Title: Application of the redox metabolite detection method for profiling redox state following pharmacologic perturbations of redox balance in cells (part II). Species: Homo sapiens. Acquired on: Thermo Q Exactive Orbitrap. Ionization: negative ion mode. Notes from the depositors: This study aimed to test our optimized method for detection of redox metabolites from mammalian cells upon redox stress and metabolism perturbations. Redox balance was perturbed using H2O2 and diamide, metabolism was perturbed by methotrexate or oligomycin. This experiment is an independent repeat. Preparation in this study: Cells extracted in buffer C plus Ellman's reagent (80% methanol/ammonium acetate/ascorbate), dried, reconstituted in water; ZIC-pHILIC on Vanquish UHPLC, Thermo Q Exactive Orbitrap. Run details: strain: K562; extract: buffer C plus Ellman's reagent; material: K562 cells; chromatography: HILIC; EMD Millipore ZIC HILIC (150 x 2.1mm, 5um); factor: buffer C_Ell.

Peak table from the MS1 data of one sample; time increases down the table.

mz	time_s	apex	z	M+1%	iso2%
300.040	500	6.8e4	-	-	-
382.089	500	6.6e4	-	-	-
348.981	500	6.5e4	-	-	-
422.231	500	6.5e4	-	-	-
342.981	500	6.3e4	-	-	-
664.121	500	6.2e4	-	-	-
296.983	500	6.0e4	-	-	-
350.054	500	5.5e4	-	-	-
323.062	501	5.5e4	-	-	-
146.018	502	8.3e5	-	-	-
157.037	502	8.2e5	-	-	-
197.979	502	4.2e5	-	-	-
80.917	502	4.1e5	-	-	-
381.032	502	3.7e5	-	-	-
78.919	502	3.5e5	-	-	-
547.976	502	2.8e5	1	36	24
187.965	502	2.3e5	-	-	-
262.996	502	2.1e5	-	-	-
491.008	502	2.0e5	-	-	-
317.016	502	1.8e5	-	-	-
398.916	502	1.6e5	-	-	-
198.000	502	1.4e5	-	-	-
659.973	502	1.4e5	-	-	-
447.018	502	1.0e5	-	-	-
509.000	502	9.8e4	-	-	-
527.028	502	9.1e4	-	-	-
277.057	502	7.9e4	-	-	-
143.072	502	7.8e4	-	-	-
497.018	502	7.1e4	-	-	-
254.933	502	6.8e4	-	-	-
334.059	502	6.7e4	-	-	-
329.062	502	6.4e4	-	-	-
291.008	502	5.8e4	-	-	-
524.029	502	5.8e4	-	-	-
695.932	502	5.5e4	-	-	-
507.003	503	9.1e5	-	-	-
509.019	503	6.4e5	1	20	-
381.085	503	4.1e5	-	-	-
379.016	503	1.4e5	-	-	-
309.047	504	4.5e5	1	3	-
281.052	504	2.5e5	-	-	-
396.918	504	2.4e5	-	-	-
132.868	504	2.4e5	-	-	-
224.941	504	2.0e5	-	-	-
226.939	504	1.7e5	-	-	-
290.955	504	1.6e5	-	-	-
399.096	504	1.4e5	-	-	-
319.031	504	1.3e5	-	-	-
593.942	504	1.2e5	-	-	-
347.026	504	1.1e5	-	-	-
380.089	504	1.1e5	-	-	-
288.957	504	9.9e4	-	-	-
419.988	504	9.6e4	-	-	-
289.029	504	8.7e4	-	-	-
681.957	504	8.4e4	-	-	-
371.137	504	6.6e4	-	-	-
362.042	504	6.0e4	-	-	-
261.150	504	5.9e4	-	-	-
375.017	504	5.7e4	-	-	-
378.998	504	5.6e4	-	-	-
578.949	505	1.0e5	-	-	-
337.042	506	3.9e5	1	4	-
396.932	506	3.0e5	1	19	32
291.036	506	1.9e5	-	-	-
462.005	506	1.7e5	-	-	-
422.004	506	1.3e5	-	-	-
354.948	506	1.1e5	-	-	-
249.025	506	1.0e5	-	-	-
312.994	506	9.5e4	-	-	-
508.035	506	8.8e4	-	-	-
271.960	506	8.3e4	-	-	-
229.012	506	8.3e4	-	-	-
263.041	506	8.2e4	-	-	-
297.153	506	8.1e4	-	-	-
320.092	506	8.1e4	-	-	-
483.987	506	7.5e4	-	-	-
245.126	506	7.0e4	-	-	-
608.088	506	6.7e4	-	-	-
290.991	506	6.6e4	-	-	-
277.944	506	6.4e4	-	-	-
357.069	507	1.1e5	-	-	-
145.020	508	8.4e5	-	-	-
197.808	508	5.6e5	-	-	-
182.988	508	5.5e5	-	-	-
246.057	508	5.0e5	-	-	-
213.982	508	4.8e5	-	-	-
124.988	508	3.2e5	-	-	-
351.075	508	2.3e5	-	-	-
226.982	508	2.1e5	-	-	-
382.063	508	1.8e5	-	-	-
228.982	508	1.6e5	-	-	-
390.915	508	1.1e5	-	-	-
682.966	508	8.2e4	-	-	-
392.912	508	7.8e4	-	-	-
382.036	508	7.1e4	-	-	-
246.047	508	7.1e4	-	-	-
258.982	509	3.9e5	1	3	-
248.055	509	1.8e5	-	-	-
94.925	510	9.6e5	-	-	-
144.007	510	9.2e5	-	-	-
